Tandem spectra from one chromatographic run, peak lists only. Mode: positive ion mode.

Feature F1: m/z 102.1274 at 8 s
58.0655  2
60.0429  100
60.0788  30

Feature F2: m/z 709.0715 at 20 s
177.0317  16
179.0286  5
230.0318  1
283.0314  19
285.0287  11
336.0324  100
338.0293  85
389.0313  11
391.0282  12
442.0315  25
444.0290  38
495.0313  10
497.0284  22
550.0288  1
603.0279  3
656.0281  4

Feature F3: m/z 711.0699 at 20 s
177.0427  12
179.0398  8
283.0494  13
285.0464  18
336.0530  52
338.0500  100
340.0471  35
389.0559  7
391.0529  21
393.0496  11
442.0588  13
444.0563  51
446.0533  36
497.0593  30
499.0562  31
605.0621  6
658.0646  8
711.0688  16

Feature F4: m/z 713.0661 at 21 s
177.0429  14
179.0395  14
283.0488  10
285.0460  23
287.0430  11
336.0522  35
338.0500  100
340.0471  82
342.0436  16
391.0525  15
393.0496  17
444.0561  32
446.0529  54
448.0504  21
497.0585  14
499.0562  34
501.0529  20
713.0642  21

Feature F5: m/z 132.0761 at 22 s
69.0668  4
86.0915  100
90.0503  37

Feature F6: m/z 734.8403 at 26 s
136.9398  26
218.9421  42
234.9168  47
236.9149  25
292.8752  51
316.9199  89
318.9168  52
416.8937  28
496.8976  54
498.8939  37
512.8730  27
514.8736  24
554.8535  31
594.8729  50
596.8729  100
692.8536  23
694.8521  49
734.8332  65

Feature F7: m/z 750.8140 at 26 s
218.9436  24
292.8755  100
316.9191  55
318.9177  21
414.8968  18
456.8832  26
472.8560  51
496.9001  26
498.8956  25
554.8550  69
570.8283  53
594.8744  32
596.8749  30
636.8564  23
652.8250  42
694.8547  28
734.8350  49
750.8115  73

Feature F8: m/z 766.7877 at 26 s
136.9402  17
234.9157  23
292.8753  100
308.8471  27
316.9188  38
332.8916  26
390.8537  12
472.8541  59
488.8291  37
496.8934  25
554.8574  20
570.8339  61
586.8096  28
652.8343  22
668.8069  16
735.1336  14
750.8173  37
766.7809  36

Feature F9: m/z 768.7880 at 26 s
218.9432  32
234.9160  32
292.8759  100
294.8720  46
308.8484  40
316.9206  45
332.8925  23
392.9039  33
414.8931  26
472.8525  41
488.8322  42
570.8315  81
572.8221  24
586.8116  49
588.8033  31
708.7435  25
766.7895  47
768.7839  96

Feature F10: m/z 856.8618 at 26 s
234.9164  41
292.8761  31
316.9181  59
332.8910  28
392.9060  31
472.8554  26
480.9295  32
512.8729  28
570.8351  38
572.8268  29
578.8969  54
588.8049  29
594.8824  32
670.8526  25
676.8815  28
758.8860  26
768.7846  51
856.8581  100

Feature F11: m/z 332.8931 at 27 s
121.0665  1
136.9395  100
160.8999  2
176.8738  4
218.9413  1
234.9156  60
294.9280  1
295.0125  25
295.1305  1
295.1478  1
295.1747  3
332.8939  10

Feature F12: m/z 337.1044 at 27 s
94.9291  6
136.9387  19
138.9388  5
176.8736  10
178.8714  3
234.9158  61
236.9132  4
255.0732  2
269.1915  2
292.8827  5
295.0147  14
295.0350  3
332.8948  14
333.1301  2
333.1532  8
333.1778  5
333.2081  2
337.1053  100

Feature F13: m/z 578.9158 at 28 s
136.9398  10
176.8737  7
218.9401  8
234.9189  7
300.9468  5
316.9183  11
332.8918  5
414.8940  4
425.1373  11
468.9288  5
471.1626  18
475.0159  4
480.9295  10
512.8747  5
513.0152  4
513.1226  100
513.1607  22
513.2195  4

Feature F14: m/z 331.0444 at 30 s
56.9661  4
124.0096  4
125.1061  6
136.9398  4
138.9406  4
213.0532  5
217.0839  5
220.9415  4
225.0532  10
243.0662  25
261.0741  11
269.0403  10
277.0825  23
287.0551  36
296.2302  6
305.0658  32
319.0938  64
331.0445  100

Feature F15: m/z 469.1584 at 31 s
236.8981  1
371.1001  1
371.1506  2
387.1551  2
406.9546  2
409.1638  4
451.1357  2
451.1573  1
452.1825  1
453.1658  100
463.1882  1
463.2160  3
463.2658  68
469.1596  42

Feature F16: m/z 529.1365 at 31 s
136.9385  2
143.1180  9
274.1965  2
387.1398  2
406.9501  4
452.1645  2
453.1666  100
454.1771  3
463.1882  4
463.2676  64
468.9057  3
469.0784  4
469.1589  94
469.2050  7
469.2297  3
469.2694  5
484.8985  8
529.1356  81

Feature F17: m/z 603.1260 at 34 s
189.1383  1
415.2082  1
437.1952  1
439.1985  4
453.1661  17
455.1644  1
521.1907  1
521.3073  94
603.1279  100

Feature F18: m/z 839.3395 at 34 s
425.1362  23
453.1671  100
839.3382  11

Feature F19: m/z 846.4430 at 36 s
119.0853  14
135.0802  5
281.1381  12
295.1171  3
397.2002  3
413.8866  2
415.2095  100
416.2418  1
430.8563  1
432.2361  44
502.3146  1
846.4391  24

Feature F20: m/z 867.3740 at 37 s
415.2089  1
451.7227  6
452.9168  1
453.1650  100
454.0642  29
454.1674  1
454.2438  9
454.2876  3
454.3790  10
454.4084  13
454.5529  31
454.7198  25
454.8793  23
455.0550  14
455.1932  2
455.3781  2
867.3665  18

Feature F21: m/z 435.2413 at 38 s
119.0852  48
120.0881  44
121.0925  12
122.0931  3
135.0791  18
136.0835  16
137.0867  7
147.0635  3
229.0021  6
282.1432  3
283.1442  6
284.1473  8
379.1048  2
415.2130  17
416.2138  66
417.2151  5
418.2197  100
435.2464  17

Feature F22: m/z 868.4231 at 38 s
437.1951  1
451.7224  2
452.7229  2
453.1667  100
454.1709  97
455.0603  5

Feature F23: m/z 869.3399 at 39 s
453.1666  75
454.1704  98
455.1678  100

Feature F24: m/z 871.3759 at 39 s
453.1671  24
454.1704  41
455.1686  100
456.1708  70
457.1730  42
871.3782  26

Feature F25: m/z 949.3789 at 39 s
437.1932  2
453.1662  100
454.1695  15
455.1682  45
456.1696  51
457.1708  36
475.1479  3
535.1673  24
867.3653  4
867.4052  1
871.3817  15
871.5331  2
871.5630  1
889.3533  9
949.3718  23

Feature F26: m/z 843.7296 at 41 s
161.0128  3
269.0652  3
379.1048  4
415.2115  11
429.2448  5
432.2341  7
437.1938  3
453.1640  62
454.1701  5
455.1552  4
455.1732  7
456.1678  5
457.1685  8
471.1666  11
489.1703  3
513.1758  100
513.2963  4
782.2227  3

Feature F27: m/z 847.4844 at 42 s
119.0851  14
120.0881  4
135.0794  4
281.1369  7
282.1403  3
295.1158  2
397.1995  1
398.2020  1
415.2094  100
416.2138  98
432.2362  39
433.2405  39

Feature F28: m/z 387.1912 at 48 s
83.0495  5
133.0638  2
175.0146  39
227.0455  4
228.0506  2
231.0773  6
257.0574  3
258.0597  3
275.0682  11
281.1385  3
281.2598  2
313.1189  14
314.1226  50
331.1302  100
369.0087  1
369.1794  2
370.1862  63
387.1924  92

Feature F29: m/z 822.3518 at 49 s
313.1201  2
369.1851  1
407.1385  12
407.1837  3
408.1415  10
408.1836  3
408.2516  4
415.2076  3
417.2242  1
429.2317  3
437.1929  7
438.1983  6
453.1670  75
454.1708  100
454.5128  1
822.3449  18

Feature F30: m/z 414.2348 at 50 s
107.0852  3
119.0853  100
129.0548  5
133.0641  9
135.0799  24
159.1164  3
199.1124  3
207.1010  5
217.1218  2
247.1323  4
263.1264  29
313.1210  15
314.1257  3
369.1825  11
370.1897  2
370.2946  42
397.2007  84
414.2362  67

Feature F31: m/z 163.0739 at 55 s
50.0171  4
50.0272  1
51.0264  10
53.0412  33
53.0654  1
55.0207  2
77.0401  14
81.0347  3
91.0578  1
95.0481  5
105.0335  99
145.0797  2
163.0737  100

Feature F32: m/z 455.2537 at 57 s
59.0623  33
119.0847  5
263.1259  6
397.1998  15
438.2364  6
442.2581  55
442.3431  2
455.2533  100

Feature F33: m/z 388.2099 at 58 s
119.0833  2
157.1011  2
159.1156  3
163.0742  23
174.1006  3
175.0150  11
185.1314  5
203.1406  4
221.1524  4
231.0782  2
259.0735  2
315.1337  31
315.1555  1
343.1548  9
371.1966  45
371.3139  4
381.1084  61
388.2112  100

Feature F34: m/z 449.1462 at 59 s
119.0847  8
133.0647  10
135.0801  6
141.0689  2
147.1167  2
260.9938  4
263.1302  4
264.1292  4
281.1389  15
337.0240  24
345.2357  2
393.0854  38
397.2026  2
398.2028  27
415.2114  100
415.2704  3
415.3127  3
449.1473  40

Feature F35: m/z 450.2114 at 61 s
119.0853  22
135.0790  3
293.0357  1
349.0962  7
365.1353  100
394.0948  1
397.3105  3
405.1581  4
415.3212  1
421.2534  1
433.1751  37
450.2144  17

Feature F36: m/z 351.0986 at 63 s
119.0841  9
133.0263  7
133.0642  6
193.0635  28
231.0838  6
237.1447  6
259.0705  15
260.1962  6
277.0846  21
277.1068  6
319.2217  11
321.1408  9
321.1952  6
321.2410  68
335.1244  94
335.1687  4
335.2010  18
351.0970  100

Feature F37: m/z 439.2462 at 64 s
59.0620  5
88.1112  7
119.0847  99
133.0638  3
145.1018  3
261.0985  6
261.1126  12
346.0213  17
350.0975  10
356.2198  10
422.3253  64
423.1567  100
423.2737  8
423.3243  95
439.2426  18

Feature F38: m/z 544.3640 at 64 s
88.1124  3
124.9995  2
184.0727  36
415.2103  2
500.3116  9
501.2093  2
518.3241  100

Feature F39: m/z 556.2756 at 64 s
86.0975  1
104.1078  5
133.0863  1
161.1336  2
184.0729  13
184.0906  2
327.1987  2
371.2238  2
484.1175  2
497.2026  16
500.3210  7
502.1256  2
518.3244  96
539.4152  4
544.1716  5
544.3289  19
544.3651  11
556.2770  100

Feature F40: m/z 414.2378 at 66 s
69.0351  2
95.0491  5
119.0853  16
129.0539  2
133.0643  8
133.1008  2
135.0799  11
157.1016  2
199.1119  4
207.1006  10
217.1211  2
263.1275  52
339.2512  2
397.2010  81
397.2643  2
398.2027  9
398.3262  100
414.2415  12

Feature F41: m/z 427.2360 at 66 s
59.0624  24
119.0852  5
133.0661  9
135.0794  8
171.1112  9
199.1106  5
207.0995  11
262.2965  2
263.1282  87
339.2512  4
367.2041  3
397.1999  100
398.2075  8
398.3251  67
414.2390  33
414.2800  4
414.3250  4
427.2345  38

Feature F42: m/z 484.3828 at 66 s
88.1127  4
89.0595  3
133.0849  4
177.1108  3
184.0725  32
285.2425  2
313.1424  2
327.2024  10
397.2038  2
398.3236  2
427.2523  2
450.2939  12
466.8308  3
467.3559  10
467.3801  2
468.3072  100
468.3940  4
484.3839  42

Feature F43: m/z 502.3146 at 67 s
88.1125  2
119.0843  2
124.9991  3
184.0728  49
258.1070  1
261.1130  2
263.1258  2
311.2532  3
476.3142  11
494.3227  100
502.3109  10

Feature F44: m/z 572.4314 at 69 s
146.9806  4
184.0731  8
185.0709  6
186.0748  9
187.0810  6
273.2463  4
385.2704  6
387.2807  10
449.1449  4
481.2306  59
520.3402  46
528.2971  7
528.3743  7
528.4033  20
540.2492  6
540.3026  100
555.4074  16
572.4344  50

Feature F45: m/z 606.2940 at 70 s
104.1069  1
146.9816  1
162.9548  2
385.2724  2
407.2537  4
531.2466  20
547.2197  21
590.3200  30
604.3527  1
606.2941  100

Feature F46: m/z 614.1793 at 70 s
385.2716  1
407.2569  1
531.2468  7
532.2771  1
547.2210  28
555.1709  3
590.3169  10
606.2928  100
614.1776  28

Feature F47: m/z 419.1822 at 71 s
134.0708  2
135.0804  2
199.0705  5
199.0778  2
207.1117  1
209.1035  4
238.2261  3
264.1343  3
265.1325  1
299.1605  13
301.1379  6
317.1195  2
340.2511  3
399.2093  17
399.2492  48
399.3275  100
402.1992  1
419.1808  35

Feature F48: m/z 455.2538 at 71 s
59.0622  21
88.1124  3
133.0612  2
135.0821  2
149.0971  1
171.1061  2
263.1267  15
275.1791  2
299.1631  2
305.8436  3
397.1980  33
399.3283  12
419.1831  7
425.3244  9
435.1577  24
442.2592  16
442.3533  100
455.2496  2

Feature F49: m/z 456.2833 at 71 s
59.0639  9
60.0703  2
60.0813  2
98.0987  1
119.0857  4
133.0891  2
156.1373  45
263.1300  5
397.1996  30
419.1824  3
435.1407  7
435.1646  10
442.2510  12
442.3506  72
456.2878  100

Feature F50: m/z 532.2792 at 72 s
104.1064  4
277.2140  2
337.2688  1
354.2824  3
385.2725  100
457.2297  5
467.2787  3
473.2056  15
478.3287  1
508.2812  4
512.3375  2
515.3560  3
516.3038  7
520.3390  1
526.2913  58
526.3540  2
532.2779  74

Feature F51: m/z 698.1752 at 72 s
162.9545  2
385.2709  2
521.1442  1
523.2198  33
526.2874  2
532.2838  3
582.2944  100
594.1720  2
626.1589  1
638.1556  1
656.1666  14
698.1813  10

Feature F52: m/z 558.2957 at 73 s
86.0980  1
162.9544  4
184.0725  7
185.0756  3
186.0772  3
187.0802  1
499.2210  22
526.3266  3
529.3407  1
544.3373  4
546.3484  1
547.3473  27
556.5215  1
558.2944  100

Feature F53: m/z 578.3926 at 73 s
146.9812  6
184.0724  20
361.2737  2
383.2534  6
463.2232  2
502.3287  3
507.2462  74
518.7026  1
520.3378  51
531.2445  3
542.3167  1
558.2891  2
566.3202  100
567.3245  1
578.3871  6

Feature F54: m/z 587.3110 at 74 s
104.1071  4
184.0724  54
361.2671  3
383.2529  4
385.2680  3
416.2573  5
451.1687  5
502.3191  4
503.1854  5
507.2459  58
520.3372  100
531.2509  4
550.3292  5
566.3172  83
567.3194  3
578.3260  2
578.3939  11
587.3091  3

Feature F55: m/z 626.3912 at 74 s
104.1075  2
184.0726  30
503.1946  1
507.2507  1
526.3275  4
544.3384  71
550.3285  4
566.3179  2
568.3391  100
602.3262  3
602.3909  3
626.3950  8

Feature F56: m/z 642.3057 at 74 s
104.1070  3
184.0731  11
343.1947  7
361.2080  1
463.1925  3
479.1844  2
497.2003  2
523.2132  3
526.2566  7
526.3284  2
544.3364  17
550.3290  4
566.3081  2
568.3391  82
582.2848  22
626.3343  10
626.3895  4
642.3062  100

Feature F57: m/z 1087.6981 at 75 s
184.0730  17
520.3386  29
526.3285  5
544.3392  100
568.3391  22
647.4377  4
1063.6687  99
1084.1740  10

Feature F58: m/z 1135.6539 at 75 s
184.0726  1
544.3373  3
545.3413  3
550.3278  1
568.3389  12
569.3403  4
591.3201  1
616.1772  1
671.4368  1
1087.6614  2
1112.6740  46
1113.6794  1
1135.6700  100

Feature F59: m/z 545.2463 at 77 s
86.0972  3
104.1076  15
105.1104  4
124.9993  6
184.0728  100
185.0757  30
258.1088  2
483.2439  2
526.3275  1
527.3317  39
542.3207  2
543.5996  5

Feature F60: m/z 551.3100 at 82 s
104.1069  12
184.0724  4
240.0989  2
337.2027  3
343.1938  5
385.2722  11
473.1957  5
479.1856  5
492.2790  3
497.1958  3
502.2594  2
502.3271  11
508.2796  6
520.3378  3
521.7747  4
526.2925  42
544.3367  3
551.3118  100

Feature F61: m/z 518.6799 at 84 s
104.1092  2
125.0007  2
146.9809  24
184.0721  24
299.2581  2
313.2733  31
314.2792  2
335.2538  2
424.3407  10
459.2480  65
460.2493  2
464.3123  10
473.1977  3
482.3227  100
482.4121  2
497.1945  2
502.3262  2
516.6723  2

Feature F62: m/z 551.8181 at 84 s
104.1067  5
124.9993  10
181.0259  1
184.0730  100
240.0991  2
258.1089  3
343.1945  1
361.2723  2
479.1882  2
485.2520  1
502.3236  1
503.3276  1
526.3277  27
527.3361  2
544.3374  48
551.8132  1

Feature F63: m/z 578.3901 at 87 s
104.1066  2
146.9813  1
184.0722  11
313.2729  1
337.2715  2
451.1619  3
459.2465  4
483.2464  17
502.3265  5
518.3187  18
520.3377  100
542.3198  16
561.2723  2
578.3900  9

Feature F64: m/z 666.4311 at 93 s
133.0849  1
177.1111  1
184.0719  1
327.2020  1
371.2277  1
415.2542  12
437.2030  1
459.2474  2
518.3199  3
568.3489  1
583.4417  1
600.3193  1
600.4677  40
664.2810  1
666.4258  100

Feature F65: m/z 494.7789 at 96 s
184.0724  100
228.9961  25
313.2716  14
478.2281  36

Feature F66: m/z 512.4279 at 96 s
89.0604  11
133.0854  25
177.1111  12
184.0728  3
185.0761  2
186.0770  2
221.1375  3
239.1488  3
283.1746  3
309.1905  1
327.2016  100
481.3367  4
495.3888  18
499.3466  36
510.7768  1

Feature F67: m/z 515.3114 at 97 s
86.0962  3
104.1069  27
184.0725  4
240.0997  4
313.2732  11
327.2006  34
419.2568  4
437.1973  4
449.1956  9
467.2086  3
475.2141  4
478.2599  7
478.3285  38
485.7760  7
495.3866  6
496.3369  4
512.4147  74
515.3136  100

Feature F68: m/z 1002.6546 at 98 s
184.0727  2
371.2261  7
459.2496  2
478.3279  2
496.3391  28
497.3414  2
510.3543  1
515.3148  6
518.3209  16
519.3199  2
526.3053  1
539.4138  1
556.4396  16
599.4349  1
991.6721  100
992.6764  17
1002.6613  27

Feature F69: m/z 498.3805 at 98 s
86.0972  5
87.1006  2
104.1077  26
105.1108  9
106.1118  3
124.9993  7
184.0733  100
185.0762  47
186.0773  34
314.2766  3
315.2791  6
421.2619  3
478.3312  3
480.3348  60
496.7569  5

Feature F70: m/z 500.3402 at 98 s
104.1088  2
124.9991  6
126.0030  1
127.0037  1
184.0723  63
185.0755  29
186.0769  34
187.0799  5
313.2713  3
314.2733  2
315.2793  5
420.2614  2
421.2616  4
480.3344  26
482.3410  6
498.3451  100

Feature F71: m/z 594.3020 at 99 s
104.1066  4
180.9560  1
184.0718  4
216.9769  1
254.9926  1
419.1836  1
437.1950  2
449.1953  3
467.2114  1
475.2122  3
478.2582  6
496.3390  1
534.2848  7
577.3691  75
594.3048  100

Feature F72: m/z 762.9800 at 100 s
104.1070  10
184.0726  2
313.2730  2
475.2132  2
478.2591  1
478.3275  9
485.7737  1
496.3366  6
510.3484  2
515.3119  8
534.2896  9
555.1824  2
594.3069  6
614.2429  2
621.3951  100
658.2753  2
760.5485  2
762.9781  99

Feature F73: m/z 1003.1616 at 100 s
104.1073  2
184.0718  2
459.2458  3
478.3252  3
496.3387  34
497.3398  12
510.3548  2
515.3117  8
515.8148  2
518.3173  21
519.3217  6
762.9788  100
763.4808  21
926.5211  2
991.6707  86
992.6740  83
993.6787  8
1003.1591  81

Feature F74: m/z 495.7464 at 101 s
60.0829  2
86.0978  6
104.1077  26
125.0000  11
166.0624  2
184.0731  100
258.1099  5
313.2739  13
419.2551  5
478.3290  81

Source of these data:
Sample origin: Mus musculus
Run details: time: 10 months; treatment: maternal Mediterranean diet plus BPA; material: plasma
Data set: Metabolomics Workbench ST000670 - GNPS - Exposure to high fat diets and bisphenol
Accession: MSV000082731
